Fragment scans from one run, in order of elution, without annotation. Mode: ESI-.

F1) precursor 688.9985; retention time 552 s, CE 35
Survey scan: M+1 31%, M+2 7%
184.9410   6;
200.9722   5;
212.0246   17;
227.9832   8;
245.9936   8;
256.0143   22;
300.0042   37;
343.9937   100

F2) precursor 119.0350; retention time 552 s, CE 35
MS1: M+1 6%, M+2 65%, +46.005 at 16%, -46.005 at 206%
59.0134   100

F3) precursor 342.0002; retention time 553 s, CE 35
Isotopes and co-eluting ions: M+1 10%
67.9690   8;
80.9507   8;
85.1129   8;
87.9452   11;
94.9663   22;
96.9456   12;
105.9458   34;
110.9612   20;
110.9976   16;
112.9767   8;
122.9975   11;
135.9932   10;
138.9562   11;
139.9639   42;
140.9715   49;
154.9509   12;
154.9872   67;
157.9746   10;
166.9748   22;
166.9876   20;
180.9905   17;
181.9982   26;
182.9457   52;
188.9926   23;
198.9769   83;
200.0088   8;
201.0814   8;
201.9641   52;
210.0292   100;
224.9799   49;
225.9877   28;
243.9982   51;
254.0190   77;
272.0289   10;
298.0089   61;
341.9980   32

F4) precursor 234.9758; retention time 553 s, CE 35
59.0134   100

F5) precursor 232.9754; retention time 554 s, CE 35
59.0134   100

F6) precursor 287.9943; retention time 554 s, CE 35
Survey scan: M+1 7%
59.0134   100

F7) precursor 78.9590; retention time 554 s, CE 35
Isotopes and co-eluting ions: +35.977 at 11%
55.0007   8;
55.8471   8;
57.8123   8;
60.0169   13;
61.3934   8;
62.9638   9;
64.1152   7;
75.8137   8;
78.9586   100

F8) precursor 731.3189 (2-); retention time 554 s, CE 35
96.0089   2;
127.0510   3;
128.0350   3;
131.0823   3;
166.0619   4;
167.0460   3;
173.1041   3;
184.0724   13;
185.0564   2;
241.0939   6;
396.1155   2;
408.1162   3;
443.2368   3;
491.2260   2;
512.2465   2;
554.2682   5;
665.2961   2;
673.8010   3;
674.3010   2;
689.7881   2;
690.2870   3;
695.7863   4;
696.2888   4;
698.7955   2;
699.2944   2;
704.7935   7;
705.2933   6;
713.3052   5;
713.8013   9;
714.2995   4;
722.3111   30;
722.8121   27;
731.3159   100;
965.4467   2;
983.4569   6;
984.4584   3

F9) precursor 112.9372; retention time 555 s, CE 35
68.9954   100;
79.9569   6;
112.9367   5

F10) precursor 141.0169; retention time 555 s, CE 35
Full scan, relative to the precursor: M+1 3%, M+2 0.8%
59.0134   100

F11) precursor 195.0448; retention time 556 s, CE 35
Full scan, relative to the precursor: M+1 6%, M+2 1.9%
42.0091   12;
45.0312   9;
60.0530   33;
61.0563   29;
61.0593   16;
62.0627   18;
63.9212   9;
70.0347   11;
87.8862   9;
88.0146   35;
88.0452   21;
88.0480   42;
89.0180   32;
89.0209   69;
89.0513   66;
89.0543   21;
90.0242   85;
90.0274   17;
90.0577   18;
91.0306   11;
110.0234   9;
113.0180   37;
114.0241   100;
115.0304   80

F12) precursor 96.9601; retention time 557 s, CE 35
78.9586   32;
79.9569   65;
96.9596   100

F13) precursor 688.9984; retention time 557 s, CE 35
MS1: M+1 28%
184.9410   5;
200.9722   4;
212.0246   16;
227.9832   8;
245.9936   7;
256.0143   22;
300.0042   36;
343.9937   100

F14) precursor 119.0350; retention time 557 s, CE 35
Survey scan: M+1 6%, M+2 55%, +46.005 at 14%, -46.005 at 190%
59.0134   100

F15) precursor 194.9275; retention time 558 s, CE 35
88.0146   6;
88.0479   7;
89.0209   12;
96.9596   100;
112.0146   5;
113.0208   11;
114.0271   8

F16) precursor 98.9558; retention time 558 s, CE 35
79.9569   4;
81.9527   63;
98.9554   100

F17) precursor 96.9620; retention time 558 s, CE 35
79.9570   60;
96.9596   100

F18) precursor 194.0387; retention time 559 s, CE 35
96.9596   100

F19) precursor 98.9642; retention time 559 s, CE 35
79.9569   6;
81.9527   100;
98.9637   35

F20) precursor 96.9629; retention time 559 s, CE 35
78.9587   2;
79.9570   55;
96.9596   100

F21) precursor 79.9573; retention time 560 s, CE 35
41.1555   85;
42.3704   78;
46.8388   82;
49.2114   77;
53.6239   77;
54.8271   73;
69.2989   94;
77.5660   100

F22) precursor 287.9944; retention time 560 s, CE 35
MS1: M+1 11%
59.0134   100

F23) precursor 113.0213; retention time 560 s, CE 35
68.9954   100

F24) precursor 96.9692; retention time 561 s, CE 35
78.9586   70;
79.9569   100

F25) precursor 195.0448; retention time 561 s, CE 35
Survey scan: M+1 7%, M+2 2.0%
41.0029   5;
42.0091   8;
44.0248   6;
45.0311   5;
59.0467   8;
60.0530   27;
61.0593   22;
68.0248   5;
87.0416   19;
88.0146   48;
88.0479   53;
89.0208   100;
89.0541   26;
90.0271   19;
96.9596   12;
112.0145   38;
113.0208   93;
114.0270   63;
132.0375   4

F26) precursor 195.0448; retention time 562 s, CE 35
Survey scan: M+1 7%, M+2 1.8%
42.0092   8;
44.0249   8;
45.0311   6;
59.0468   8;
60.0502   8;
60.0530   19;
60.9658   5;
61.0564   17;
61.0593   15;
62.0626   14;
69.0282   6;
79.9584   5;
87.0084   5;
87.0417   10;
88.0146   33;
88.0450   21;
88.0479   27;
89.0180   38;
89.0209   75;
89.0513   58;
89.0543   7;
90.0243   67;
90.0575   22;
91.0305   14;
112.0149   7;
113.0179   36;
114.0241   100;
115.0304   72;
170.0979   6;
191.9872   5

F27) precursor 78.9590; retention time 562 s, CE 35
42.4310   5;
50.1123   5;
57.8806   6;
59.0131   5;
60.0169   6;
61.0179   5;
78.9586   100

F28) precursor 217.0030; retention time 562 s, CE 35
149.6194   2;
174.9919   40;
198.9078   2;
198.9172   7;
217.0023   100

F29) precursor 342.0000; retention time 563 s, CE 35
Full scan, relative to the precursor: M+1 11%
68.9954   62;
87.9452   10;
94.9662   20;
96.9457   7;
105.9458   19;
110.9612   12;
110.9977   13;
111.9158   7;
112.9851   100;
119.9615   10;
139.1596   6;
139.9637   45;
140.9716   36;
152.9718   10;
154.9511   14;
154.9872   41;
155.9891   7;
156.9671   8;
166.9747   12;
166.9869   14;
167.9958   7;
180.9902   10;
181.9981   15;
182.9456   57;
184.9979   7;
198.9769   69;
201.9639   40;
209.8927   6;
210.0291   91;
224.9798   32;
225.9875   28;
243.9981   34;
254.0189   60;
274.7182   7;
298.0088   47;
341.9977   26

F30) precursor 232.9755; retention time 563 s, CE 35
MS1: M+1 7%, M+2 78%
59.0134   100;
154.9469   7

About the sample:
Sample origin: Homo sapiens
Instrument: Thermo Orbitrap Fusion Lumos Tribrid
Study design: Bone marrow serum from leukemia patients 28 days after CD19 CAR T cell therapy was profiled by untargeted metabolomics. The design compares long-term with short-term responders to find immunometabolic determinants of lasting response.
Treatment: CD19 CAR T cell therapy
Method: HILIC negative
Material: bone marrow serum
Time: day 28 after CAR T infusion
Clinical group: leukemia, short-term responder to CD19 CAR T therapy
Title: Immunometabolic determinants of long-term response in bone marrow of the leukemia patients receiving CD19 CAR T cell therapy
